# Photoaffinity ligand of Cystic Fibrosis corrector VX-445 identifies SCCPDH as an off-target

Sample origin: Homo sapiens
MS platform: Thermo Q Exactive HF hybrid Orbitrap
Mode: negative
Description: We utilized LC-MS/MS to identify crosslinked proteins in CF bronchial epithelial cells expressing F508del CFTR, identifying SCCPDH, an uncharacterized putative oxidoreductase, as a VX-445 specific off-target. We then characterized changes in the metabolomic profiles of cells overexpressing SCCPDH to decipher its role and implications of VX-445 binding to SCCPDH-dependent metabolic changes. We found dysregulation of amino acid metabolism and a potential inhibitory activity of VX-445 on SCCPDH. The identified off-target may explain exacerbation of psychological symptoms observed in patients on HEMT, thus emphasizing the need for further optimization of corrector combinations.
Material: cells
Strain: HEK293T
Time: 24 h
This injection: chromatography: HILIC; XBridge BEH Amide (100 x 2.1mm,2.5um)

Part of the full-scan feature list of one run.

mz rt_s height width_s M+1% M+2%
367.004 440 2.5e4 8 - -
259.983 440 2.5e4 6 - -
304.985 440 2.4e4 6 - -
339.034 440 2.2e4 8 - -
259.979 440 4.6e4 6 26 -
119.047 440 3.4e4 6 - -
178.006 440 2.3e4 11 - -
173.093 440 1.3e5 4 10 -
96.970 440 1.2e5 2 - -
170.991 441 2.0e5 13 - -
323.014 441 3.3e4 14 - -
285.001 441 2.9e4 13 - -
275.065 441 2.5e4 7 - -
903.968 441 4.2e4 7 31 -
291.007 441 3.7e4 16 - -
99.926 441 3.1e4 15 - -
188.981 441 2.9e4 13 - -
478.075 442 2.5e4 6 - -
192.989 442 2.3e4 16 - -
301.102 442 2.5e4 5 - -
142.050 442 3.3e4 6 - -
904.469 442 2.9e4 6 - -
359.139 442 2.5e4 5 - -
319.003 442 2.3e4 22 - -
182.043 442 2.3e4 6 - -
144.991 442 4.6e4 14 - -
373.010 442 3.1e4 15 - -
273.017 442 2.7e4 14 - -
302.073 443 7.9e4 5 - -
116.928 443 2.2e5 2 - -
903.466 443 4.3e4 7 - -
358.136 443 1.6e5 5 - -
170.987 443 4.1e4 20 - -
239.077 443 5.2e4 6 - -
116.071 443 2.5e4 7 - -
203.103 444 2.9e4 7 - -
149.045 444 2.5e4 9 - -
275.054 444 1.5e5 6 11 -
136.862 444 2.5e4 2 - -
105.019 444 5.4e4 12 - -
